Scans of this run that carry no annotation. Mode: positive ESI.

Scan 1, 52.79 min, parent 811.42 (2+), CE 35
(308.20;25)
(666.21;138)
(667.01;23)
(680.17;540)
(680.98;136)
(722.78;163)
(723.57;24)
(727.75;35)
(728.49;44)
(736.72;999)
(737.47;252)
(780.27;19)
(788.25;181)
(789.11;74)
(793.19;49)
(794.06;72)
(801.86;48)
(802.51;18)
(994.44;32)
(995.47;33)
(1065.51;62)
(1066.50;67)
(1164.55;130)
(1165.59;143)
(1166.60;44)
(1221.57;55)
(1222.61;64)
(1223.63;20)

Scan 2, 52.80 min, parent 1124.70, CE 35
(863.64;22)
(864.61;22)
(898.57;19)
(899.64;14)
(948.67;12)
(949.72;11)
(994.65;76)
(995.66;68)
(1037.68;39)
(1038.70;41)
(1061.73;15)
(1062.81;16)
(1065.68;999)
(1066.65;999)
(1067.53;11)
(1095.67;35)
(1096.65;36)
(1105.68;225)
(1106.67;262)

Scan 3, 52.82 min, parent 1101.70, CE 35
(339.30;62)
(357.23;19)
(372.19;22)
(391.32;33)
(485.32;166)
(486.35;51)
(504.25;38)
(514.26;25)
(536.30;18)
(598.36;31)
(607.24;99)
(619.46;19)
(632.33;35)
(637.44;13)
(647.34;262)
(665.28;999)
(712.43;17)
(745.33;28)
(834.31;20)
(859.34;21)
(875.55;16)
(891.51;86)
(892.48;56)
(970.38;39)
(988.43;29)
(1043.40;201)
(1073.55;28)
(1083.57;282)

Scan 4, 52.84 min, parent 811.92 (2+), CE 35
(308.23;19)
(456.29;14)
(666.35;94)
(667.10;39)
(680.28;371)
(681.00;178)
(723.05;123)
(727.86;25)
(728.63;39)
(737.01;999)
(737.99;69)
(788.64;180)
(789.49;21)
(793.68;75)
(794.62;28)
(802.23;62)
(994.46;19)
(995.48;32)
(1065.62;34)
(1066.56;60)
(1067.52;25)
(1164.56;55)
(1165.57;141)
(1166.57;62)
(1221.74;31)
(1222.61;48)
(1223.60;32)
(1359.63;14)

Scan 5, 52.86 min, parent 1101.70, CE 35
(339.19;58)
(357.24;13)
(372.15;18)
(391.32;30)
(485.30;164)
(486.31;87)
(504.33;51)
(514.28;32)
(536.21;21)
(598.35;31)
(607.30;96)
(619.37;17)
(632.29;37)
(637.33;13)
(647.31;283)
(665.29;999)
(745.30;38)
(834.34;26)
(859.38;15)
(873.39;29)
(875.28;25)
(891.34;66)
(892.41;73)
(970.55;49)
(988.52;23)
(1043.42;180)
(1073.46;24)
(1083.64;276)

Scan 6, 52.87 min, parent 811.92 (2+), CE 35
(308.22;19)
(456.22;14)
(666.27;89)
(667.04;52)
(680.34;372)
(681.11;156)
(722.89;86)
(723.62;54)
(728.13;46)
(737.01;999)
(737.95;57)
(788.43;109)
(789.07;101)
(793.74;73)
(794.59;25)
(802.25;57)
(994.43;19)
(995.49;28)
(1065.49;35)
(1066.48;58)
(1067.52;19)
(1164.57;59)
(1165.56;140)
(1166.60;59)
(1167.69;13)
(1221.55;20)
(1222.58;56)
(1223.53;31)

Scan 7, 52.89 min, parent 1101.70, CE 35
(339.25;64)
(372.30;23)
(391.18;22)
(485.29;170)
(486.25;61)
(504.33;40)
(514.23;26)
(535.25;14)
(536.35;21)
(598.37;18)
(607.32;95)
(619.36;18)
(632.26;38)
(647.29;290)
(665.27;999)
(745.35;25)
(834.36;26)
(857.30;15)
(859.36;16)
(873.44;19)
(875.39;14)
(891.35;48)
(892.40;61)
(970.44;39)
(988.56;54)
(1043.39;191)
(1073.47;32)
(1083.55;288)

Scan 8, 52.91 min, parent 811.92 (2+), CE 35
(308.21;32)
(665.83;42)
(666.71;197)
(680.24;446)
(681.02;401)
(723.12;211)
(723.99;31)
(728.59;51)
(736.82;999)
(737.53;811)
(738.49;26)
(788.39;129)
(789.06;177)
(793.79;93)
(794.61;78)
(802.30;92)
(994.43;31)
(995.49;37)
(1065.41;42)
(1066.48;84)
(1067.51;46)
(1164.56;79)
(1165.57;192)
(1166.55;112)
(1167.55;30)
(1221.58;31)
(1222.57;83)
(1223.56;60)

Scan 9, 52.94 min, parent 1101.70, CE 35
(339.18;36)
(357.14;13)
(391.37;33)
(485.36;181)
(486.28;62)
(504.32;38)
(514.28;29)
(536.19;17)
(598.35;25)
(607.31;104)
(632.39;20)
(647.29;290)
(665.34;999)
(745.39;25)
(833.59;12)
(834.45;22)
(859.58;26)
(873.71;34)
(875.01;22)
(891.03;41)
(891.74;37)
(892.62;53)
(970.62;76)
(988.59;25)
(1042.96;24)
(1043.63;164)
(1073.48;27)
(1083.56;280)

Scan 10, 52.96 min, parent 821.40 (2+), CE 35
(396.18;160)
(478.26;265)
(583.35;155)
(648.48;166)
(668.48;598)
(676.86;184)
(682.41;902)
(691.02;350)
(701.78;190)
(733.52;315)
(739.04;511)
(747.34;173)
(799.10;249)
(804.27;510)
(804.93;177)
(812.62;999)
(813.44;233)
(962.44;158)
(1133.57;402)
(1134.60;175)
(1141.62;179)
(1169.56;390)
(1170.56;221)
(1226.45;563)
(1227.56;238)
(1246.57;438)
(1247.73;188)
(1363.59;151)

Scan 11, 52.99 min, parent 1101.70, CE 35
(339.15;54)
(372.26;14)
(391.30;36)
(485.35;140)
(486.27;58)
(504.31;31)
(514.36;20)
(536.45;19)
(598.44;24)
(607.32;86)
(619.41;14)
(632.32;36)
(637.44;19)
(647.29;215)
(665.31;999)
(745.31;31)
(746.09;11)
(834.54;27)
(859.38;13)
(874.54;12)
(875.48;26)
(891.47;56)
(892.41;65)
(970.46;42)
(988.34;46)
(1043.35;192)
(1073.42;21)
(1083.60;245)

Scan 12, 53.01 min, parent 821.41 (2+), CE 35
(396.35;128)
(478.27;136)
(577.42;122)
(668.55;605)
(674.25;141)
(677.13;222)
(682.33;673)
(683.11;205)
(690.98;219)
(725.13;279)
(730.03;143)
(733.58;240)
(739.08;479)
(799.25;297)
(800.67;150)
(804.11;480)
(804.91;178)
(812.72;999)
(813.51;147)
(1070.39;156)
(1133.54;323)
(1134.53;153)
(1169.38;358)
(1170.46;176)
(1226.47;545)
(1227.62;190)
(1246.62;355)
(1247.59;186)

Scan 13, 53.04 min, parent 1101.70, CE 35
(339.17;73)
(357.08;19)
(372.31;25)
(391.41;43)
(485.30;183)
(486.31;75)
(504.24;51)
(514.40;27)
(535.22;16)
(598.37;53)
(607.24;115)
(616.46;13)
(632.51;22)
(637.06;17)
(647.41;312)
(665.29;999)
(730.48;15)
(745.39;25)
(833.13;14)
(834.22;21)
(859.46;27)
(874.60;24)
(891.45;30)
(892.48;76)
(970.42;32)
(988.38;30)
(1043.52;184)
(1083.60;279)

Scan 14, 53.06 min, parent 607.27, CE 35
(227.23;12)
(265.13;14)
(363.24;102)
(395.20;999)
(396.21;79)
(575.26;28)
(591.29;16)

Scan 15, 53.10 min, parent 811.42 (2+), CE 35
(308.22;23)
(456.20;19)
(538.29;19)
(666.14;127)
(666.98;17)
(671.32;14)
(680.12;483)
(681.06;67)
(722.72;120)
(723.56;17)
(727.76;44)
(728.61;22)
(736.64;999)
(737.47;112)
(787.86;93)
(788.59;105)
(793.18;71)
(794.08;36)
(801.78;56)
(994.46;38)
(995.52;20)
(1065.46;69)
(1066.48;39)
(1164.53;155)
(1165.56;95)
(1166.54;26)
(1221.56;63)
(1222.60;45)

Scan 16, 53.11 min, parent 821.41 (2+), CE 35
(396.22;170)
(478.26;187)
(583.50;123)
(648.32;201)
(668.56;472)
(673.70;120)
(676.85;182)
(682.52;679)
(690.77;174)
(725.11;306)
(733.57;312)
(739.00;409)
(747.29;116)
(799.26;249)
(803.82;224)
(804.54;493)
(812.69;999)
(813.47;124)
(962.45;172)
(1070.47;134)
(1133.49;321)
(1134.53;160)
(1169.47;383)
(1170.57;187)
(1226.50;459)
(1227.52;208)
(1246.66;352)
(1247.60;181)

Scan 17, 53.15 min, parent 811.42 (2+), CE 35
(308.21;24)
(666.13;132)
(666.95;25)
(680.14;492)
(680.92;102)
(681.52;29)
(722.70;125)
(723.50;37)
(727.67;33)
(728.39;23)
(736.69;999)
(737.48;244)
(787.87;68)
(788.59;175)
(793.29;54)
(794.04;70)
(802.09;57)
(994.48;33)
(995.47;34)
(1065.47;65)
(1066.46;55)
(1067.43;22)
(1164.52;134)
(1165.53;140)
(1166.56;42)
(1221.52;54)
(1222.61;70)
(1223.62;21)

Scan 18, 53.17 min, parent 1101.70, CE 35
(339.27;72)
(357.13;23)
(391.21;44)
(456.21;13)
(485.31;158)
(486.25;98)
(504.33;68)
(514.29;39)
(535.26;12)
(536.31;15)
(607.33;102)
(619.34;14)
(632.28;25)
(637.41;23)
(647.32;353)
(665.25;999)
(712.62;16)
(730.54;14)
(745.41;22)
(833.94;56)
(859.33;16)
(891.45;62)
(892.47;64)
(970.48;39)
(988.39;58)
(1043.44;229)
(1073.51;19)
(1083.56;230)

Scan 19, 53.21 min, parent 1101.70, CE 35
(339.30;47)
(367.22;15)
(391.41;27)
(485.31;151)
(486.23;92)
(504.29;35)
(514.30;43)
(536.32;25)
(598.32;29)
(607.31;119)
(632.32;22)
(647.26;320)
(665.38;999)
(745.34;34)
(833.24;15)
(834.52;17)
(857.29;14)
(859.42;20)
(873.60;21)
(875.49;15)
(891.34;47)
(892.32;50)
(970.48;46)
(988.56;40)
(1043.35;205)
(1057.50;15)
(1073.58;19)
(1083.57;244)

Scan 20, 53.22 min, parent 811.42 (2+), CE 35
(308.20;22)
(439.17;19)
(456.16;22)
(666.14;151)
(666.96;34)
(680.12;522)
(680.99;140)
(722.73;119)
(723.53;31)
(727.74;40)
(728.47;35)
(736.67;999)
(737.49;266)
(788.23;175)
(789.09;50)
(793.54;122)
(794.45;20)
(801.78;58)
(994.45;36)
(995.50;32)
(1065.50;67)
(1066.52;69)
(1164.51;136)
(1165.53;152)
(1166.59;50)
(1221.59;51)
(1222.55;66)
(1223.59;24)

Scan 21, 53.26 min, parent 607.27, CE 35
(227.17;11)
(265.24;12)
(363.23;84)
(395.22;999)
(396.29;88)
(575.25;29)

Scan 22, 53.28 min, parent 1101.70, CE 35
(339.30;49)
(357.33;16)
(372.18;28)
(391.24;41)
(485.27;166)
(486.28;51)
(504.21;23)
(514.34;38)
(536.35;40)
(598.31;17)
(607.28;146)
(619.48;15)
(632.37;25)
(646.75;19)
(647.40;238)
(665.29;999)
(745.32;30)
(778.52;22)
(833.43;15)
(834.35;13)
(859.47;15)
(891.13;32)
(892.40;78)
(930.49;16)
(970.35;23)
(988.52;35)
(1043.42;191)
(1083.52;317)

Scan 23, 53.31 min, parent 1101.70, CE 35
(339.16;64)
(372.21;22)
(391.27;34)
(485.28;165)
(486.22;72)
(504.32;46)
(514.30;34)
(536.26;34)
(598.34;18)
(607.33;86)
(619.31;16)
(632.29;26)
(637.51;17)
(647.37;259)
(665.36;999)
(745.30;45)
(817.60;12)
(834.41;20)
(859.55;26)
(873.53;11)
(874.97;26)
(891.32;57)
(892.44;45)
(970.56;54)
(988.54;37)
(1043.44;190)
(1073.47;41)
(1083.53;234)

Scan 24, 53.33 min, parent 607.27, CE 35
(227.06;11)
(265.14;14)
(363.21;96)
(395.22;999)
(396.28;92)
(575.30;26)
(591.39;13)

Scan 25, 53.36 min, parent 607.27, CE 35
(227.26;11)
(265.24;13)
(363.16;95)
(364.32;12)
(395.22;999)
(396.23;93)
(575.26;33)
(591.17;12)

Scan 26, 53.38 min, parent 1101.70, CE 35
(311.18;14)
(339.37;47)
(367.02;18)
(372.24;25)
(391.35;14)
(485.32;169)
(486.39;50)
(504.24;42)
(514.31;31)
(598.27;28)
(607.25;125)
(619.35;14)
(632.24;38)
(637.42;19)
(647.29;240)
(665.37;999)
(712.40;10)
(745.34;46)
(834.34;13)
(859.49;20)
(873.64;12)
(891.15;56)
(892.30;73)
(970.42;53)
(988.33;38)
(1043.33;140)
(1073.54;18)
(1083.65;321)

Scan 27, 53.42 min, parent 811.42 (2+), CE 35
(308.17;24)
(665.79;43)
(666.48;138)
(671.48;29)
(679.93;201)
(680.53;380)
(681.46;34)
(722.75;128)
(723.52;44)
(727.79;46)
(728.54;29)
(736.71;999)
(737.47;279)
(788.26;160)
(788.96;85)
(793.51;103)
(801.79;37)
(802.43;30)
(994.47;32)
(995.49;37)
(1065.48;48)
(1066.50;61)
(1164.57;108)
(1165.55;177)
(1166.55;57)
(1221.74;45)
(1222.61;60)
(1223.52;21)

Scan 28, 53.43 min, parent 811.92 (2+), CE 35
(308.20;30)
(666.22;109)
(667.09;107)
(680.49;719)
(681.47;105)
(723.10;174)
(723.91;25)
(727.79;25)
(728.59;54)
(736.83;999)
(737.51;728)
(788.64;246)
(789.43;62)
(793.68;78)
(794.54;79)
(802.26;95)
(995.44;43)
(996.48;24)
(1065.49;40)
(1066.52;84)
(1067.61;45)
(1164.59;92)
(1165.56;189)
(1166.54;115)
(1167.64;28)
(1221.56;29)
(1222.57;76)
(1223.60;58)

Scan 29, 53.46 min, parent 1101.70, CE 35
(339.30;42)
(357.35;22)
(391.22;30)
(485.28;224)
(486.18;68)
(504.11;26)
(514.39;34)
(536.31;35)
(598.28;22)
(607.21;91)
(619.42;13)
(637.42;13)
(647.27;280)
(665.26;999)
(712.26;19)
(745.36;36)
(833.65;16)
(834.39;17)
(859.30;22)
(873.39;17)
(875.37;29)
(891.49;60)
(892.57;51)
(970.39;49)
(988.60;48)
(1043.46;211)
(1073.61;18)
(1083.60;326)

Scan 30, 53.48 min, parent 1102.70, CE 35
(339.14;37)
(340.16;30)
(392.29;35)
(485.35;233)
(486.29;126)
(487.31;62)
(504.23;54)
(514.28;71)
(515.31;30)
(536.13;41)
(537.13;49)
(599.26;35)
(607.33;83)
(608.41;43)
(632.32;41)
(633.27;53)
(647.25;177)
(648.33;312)
(665.35;604)
(666.43;999)
(875.20;31)
(892.13;101)
(893.33;30)
(971.50;78)
(1043.71;36)
(1044.47;247)
(1074.48;36)
(1084.56;462)

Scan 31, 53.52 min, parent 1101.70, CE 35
(339.10;69)
(357.35;26)
(371.99;24)
(391.35;13)
(485.27;190)
(486.22;78)
(504.33;46)
(514.21;25)
(536.29;25)
(598.62;23)
(607.31;114)
(632.43;33)
(637.41;32)
(647.26;288)
(665.35;999)
(730.51;15)
(745.22;43)
(816.33;24)
(834.39;32)
(859.32;17)
(891.41;81)
(892.49;96)
(922.68;18)
(970.52;63)
(988.37;51)
(1043.39;233)
(1073.65;17)
(1083.58;330)

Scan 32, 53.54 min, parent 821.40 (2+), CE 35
(396.22;174)
(421.26;138)
(478.20;181)
(577.22;132)
(648.40;143)
(668.29;297)
(668.93;247)
(677.08;208)
(682.35;400)
(682.99;193)
(690.96;243)
(725.09;257)
(733.42;178)
(738.82;244)
(799.04;231)
(804.19;458)
(804.84;196)
(812.75;999)
(1133.57;282)
(1134.62;125)
(1141.54;117)
(1169.53;452)
(1170.59;171)
(1226.58;377)
(1227.58;240)
(1246.58;297)
(1247.56;121)
(1363.78;120)

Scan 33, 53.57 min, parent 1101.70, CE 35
(311.07;15)
(339.22;58)
(366.76;18)
(391.22;25)
(485.38;164)
(486.35;56)
(504.19;58)
(514.50;18)
(535.13;16)
(536.21;14)
(598.33;29)
(607.22;107)
(619.30;29)
(632.30;36)
(637.54;20)
(647.29;279)
(665.27;999)
(745.29;33)
(833.74;26)
(859.41;17)
(874.21;22)
(891.37;58)
(892.44;58)
(970.54;43)
(988.35;28)
(1043.42;180)
(1073.62;25)
(1083.67;303)

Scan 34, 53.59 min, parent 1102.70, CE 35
(338.99;42)
(340.03;78)
(372.11;45)
(391.28;30)
(485.26;187)
(486.31;282)
(487.35;30)
(504.32;38)
(505.24;33)
(514.27;54)
(598.38;61)
(607.34;53)
(608.34;63)
(633.32;58)
(647.29;208)
(648.38;341)
(665.32;681)
(666.43;999)
(746.32;81)
(834.61;25)
(860.34;45)
(891.38;39)
(892.40;84)
(893.46;121)
(971.44;75)
(989.36;42)
(1044.39;205)
(1084.70;559)

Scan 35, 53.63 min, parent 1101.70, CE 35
(339.34;34)
(357.03;20)
(372.17;20)
(485.27;144)
(486.31;31)
(504.21;17)
(514.32;30)
(536.31;22)
(598.35;17)
(607.32;93)
(616.51;14)
(619.40;21)
(632.37;21)
(647.39;266)
(665.35;999)
(712.52;15)
(745.51;29)
(833.48;15)
(834.37;18)
(857.56;26)
(859.41;22)
(891.42;66)
(892.35;49)
(970.33;62)
(988.45;19)
(1043.40;150)
(1073.53;25)
(1083.66;231)

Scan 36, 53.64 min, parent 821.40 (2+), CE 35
(396.25;312)
(421.27;214)
(478.29;447)
(577.40;320)
(583.46;227)
(668.39;866)
(677.09;369)
(682.22;871)
(682.94;505)
(690.79;434)
(693.62;331)
(702.08;306)
(733.40;329)
(738.98;615)
(799.16;439)
(803.76;263)
(804.52;851)
(812.40;829)
(813.06;999)
(962.45;244)
(1133.50;429)
(1141.54;259)
(1169.47;626)
(1170.50;336)
(1226.54;814)
(1227.61;268)
(1246.61;711)
(1247.60;358)

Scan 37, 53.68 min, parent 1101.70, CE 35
(339.19;76)
(357.28;36)
(372.17;19)
(485.29;160)
(486.17;69)
(504.24;61)
(514.39;25)
(535.67;20)
(579.35;16)
(583.87;17)
(607.28;77)
(619.38;18)
(632.31;36)
(646.78;46)
(647.43;292)
(665.36;999)
(745.41;56)
(778.39;18)
(816.37;17)
(834.45;34)
(859.32;23)
(891.32;62)
(892.32;56)
(970.54;59)
(988.40;50)
(1043.44;161)
(1073.55;23)
(1083.73;243)

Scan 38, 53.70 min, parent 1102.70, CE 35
(339.16;61)
(391.21;69)
(485.32;154)
(486.37;209)
(487.37;56)
(514.15;62)
(518.25;33)
(598.28;40)
(607.33;78)
(608.24;108)
(632.41;82)
(633.32;61)
(638.06;47)
(647.30;240)
(648.25;211)
(665.34;606)
(666.30;999)
(746.27;40)
(860.40;33)
(875.54;48)
(892.17;130)
(893.36;143)
(971.16;59)
(988.73;44)
(989.53;51)
(1044.32;205)
(1074.69;51)
(1084.60;470)

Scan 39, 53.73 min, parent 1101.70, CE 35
(339.22;42)
(372.16;32)
(391.33;51)
(485.32;150)
(486.35;65)
(504.20;52)
(514.40;27)
(536.46;20)
(598.35;19)
(607.29;83)
(619.46;22)
(632.35;47)
(637.57;20)
(647.25;285)
(665.33;999)
(665.97;18)
(730.39;25)
(745.35;33)
(834.36;23)
(859.23;19)
(875.30;17)
(891.53;41)
(892.31;43)
(970.50;49)
(988.66;44)
(1043.40;215)
(1073.69;25)
(1083.66;299)

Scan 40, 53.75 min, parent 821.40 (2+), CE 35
(396.26;238)
(478.24;263)
(648.33;250)
(659.74;215)
(668.47;933)
(676.92;281)
(680.43;203)
(682.23;897)
(682.84;431)
(691.00;401)
(702.12;283)
(725.09;327)
(733.71;354)
(739.06;583)
(747.70;209)
(799.14;384)
(804.28;851)
(812.40;433)
(813.01;999)
(962.51;265)
(1133.50;471)
(1141.59;222)
(1169.48;620)
(1170.62;314)
(1226.49;648)
(1227.49;400)
(1246.52;555)
(1247.44;249)

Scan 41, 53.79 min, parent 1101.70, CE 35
(339.32;49)
(372.18;12)
(391.34;34)
(485.32;144)
(486.27;64)
(504.28;14)
(514.34;37)
(535.51;12)
(598.46;34)
(607.26;99)
(632.36;25)
(637.31;24)
(647.27;324)
(665.27;999)
(745.34;37)
(834.31;26)
(857.51;13)
(859.23;18)
(873.24;11)
(875.31;29)
(891.53;58)
(892.43;66)
(930.39;11)
(970.54;92)
(988.63;39)
(1043.49;179)
(1073.44;13)
(1083.71;218)

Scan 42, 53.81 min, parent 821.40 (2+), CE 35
(396.29;225)
(478.30;406)
(577.34;207)
(648.36;250)
(660.05;265)
(668.49;999)
(677.07;389)
(682.49;845)
(690.84;230)
(693.52;298)
(724.78;197)
(733.41;353)
(739.13;609)
(799.18;419)
(804.24;654)
(812.43;636)
(813.07;912)
(1059.48;193)
(1070.47;300)
(1133.57;540)
(1134.55;252)
(1141.58;199)
(1169.51;652)
(1170.49;258)
(1226.51;821)
(1227.54;380)
(1246.60;518)
(1247.66;374)

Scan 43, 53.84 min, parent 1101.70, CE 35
(339.23;53)
(357.27;26)
(391.30;33)
(485.23;142)
(486.24;98)
(504.27;29)
(514.22;32)
(536.09;19)
(598.43;23)
(607.26;102)
(632.34;39)
(646.74;23)
(647.39;208)
(665.34;999)
(712.51;12)
(745.33;56)
(746.39;13)
(834.24;41)
(859.45;19)
(875.28;14)
(891.43;47)
(892.52;50)
(922.60;20)
(970.40;57)
(988.35;44)
(1043.37;234)
(1073.57;16)
(1083.59;248)

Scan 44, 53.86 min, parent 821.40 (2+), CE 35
(396.26;178)
(421.25;129)
(478.32;217)
(577.35;179)
(648.29;192)
(668.43;623)
(676.85;212)
(682.52;811)
(690.98;295)
(702.16;168)
(724.85;151)
(733.50;199)
(738.83;352)
(799.11;255)
(804.16;564)
(804.92;227)
(812.66;999)
(813.54;137)
(1059.49;112)
(1070.49;135)
(1133.57;367)
(1134.52;138)
(1169.54;408)
(1170.55;203)
(1226.43;450)
(1227.55;266)
(1246.58;364)
(1247.59;211)

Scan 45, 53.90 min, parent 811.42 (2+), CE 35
(308.17;24)
(456.24;19)
(538.14;18)
(666.15;123)
(666.92;27)
(680.09;477)
(681.01;90)
(722.67;130)
(723.49;19)
(727.71;33)
(728.57;18)
(736.62;999)
(737.51;135)
(788.13;173)
(788.99;46)
(793.21;66)
(794.06;41)
(801.40;28)
(802.15;60)
(994.46;35)
(995.45;24)
(1065.47;69)
(1066.52;41)
(1164.53;157)
(1165.56;97)
(1166.53;33)
(1221.56;64)
(1222.59;47)

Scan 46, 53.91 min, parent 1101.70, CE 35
(339.26;69)
(372.20;21)
(391.32;31)
(456.26;17)
(485.27;153)
(486.29;77)
(504.32;29)
(514.17;24)
(536.34;37)
(598.28;27)
(607.26;88)
(632.32;39)
(637.32;19)
(647.32;269)
(664.70;35)
(665.37;999)
(745.46;30)
(834.35;28)
(859.44;32)
(874.48;19)
(891.49;71)
(892.42;68)
(970.46;55)
(988.45;58)
(1042.93;26)
(1043.54;191)
(1073.58;44)
(1083.55;263)

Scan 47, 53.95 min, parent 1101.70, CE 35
(339.21;20)
(357.31;27)
(372.39;37)
(391.43;22)
(422.17;16)
(485.34;160)
(486.29;90)
(504.33;46)
(536.36;22)
(566.16;14)
(598.47;25)
(607.35;145)
(619.31;14)
(632.36;35)
(647.22;266)
(665.38;999)
(713.38;11)
(745.07;14)
(745.95;12)
(834.49;57)
(873.48;12)
(891.34;119)
(892.28;96)
(970.53;46)
(988.55;60)
(1043.44;203)
(1083.74;290)

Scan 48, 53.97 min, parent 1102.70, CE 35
(339.16;71)
(340.08;46)
(372.28;100)
(391.20;31)
(485.28;206)
(486.39;227)
(504.07;29)
(505.08;31)
(514.39;45)
(598.45;50)
(607.31;100)
(608.36;77)
(632.61;38)
(638.22;43)
(647.36;249)
(648.36;229)
(665.26;779)
(666.36;999)
(746.48;44)
(834.44;29)
(874.50;28)
(892.44;154)
(893.37;29)
(971.64;55)
(989.58;41)
(1043.56;31)
(1044.42;265)
(1084.65;594)

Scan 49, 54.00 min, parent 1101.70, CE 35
(339.22;41)
(357.20;18)
(372.13;34)
(391.34;40)
(485.24;154)
(486.27;68)
(504.23;29)
(514.29;33)
(536.37;25)
(579.32;16)
(598.49;13)
(607.31;120)
(619.36;15)
(632.24;17)
(637.46;13)
(647.35;250)
(665.32;999)
(730.42;14)
(745.44;23)
(761.20;12)
(834.38;22)
(875.34;14)
(891.37;57)
(892.36;55)
(970.55;31)
(988.51;54)
(1043.40;132)
(1083.63;235)

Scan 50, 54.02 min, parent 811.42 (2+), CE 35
(308.19;28)
(538.34;28)
(666.15;156)
(666.92;38)
(679.84;233)
(680.50;484)
(681.50;24)
(722.78;161)
(723.57;36)
(727.74;44)
(728.50;30)
(736.33;473)
(737.06;999)
(788.22;180)
(789.03;71)
(793.22;71)
(793.96;66)
(802.08;60)
(994.48;39)
(995.44;25)
(1065.48;68)
(1066.51;66)
(1164.50;148)
(1165.52;157)
(1166.61;61)
(1221.59;62)
(1222.57;70)
(1223.58;28)

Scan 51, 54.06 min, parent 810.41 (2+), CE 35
(308.26;25)
(421.21;16)
(439.20;19)
(456.19;18)
(538.26;14)
(609.41;11)
(657.50;17)
(666.03;165)
(671.25;20)
(680.00;557)
(722.58;158)
(727.76;59)
(736.52;999)
(780.37;13)
(788.08;192)
(792.77;26)
(793.47;65)
(801.46;17)
(994.49;55)
(995.49;13)
(1065.51;88)
(1066.60;33)
(1136.56;14)
(1164.50;211)
(1165.58;82)
(1221.55;92)
(1222.57;43)
(1358.56;13)

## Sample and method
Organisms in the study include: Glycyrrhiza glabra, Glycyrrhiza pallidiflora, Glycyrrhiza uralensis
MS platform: LTQ-FT (Thermo Fisher Scientific)
Sample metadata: organism: Glycyrrhiza glabra; isolate: KDRI2022_SE34_GG0001; tissue: leaf
Title: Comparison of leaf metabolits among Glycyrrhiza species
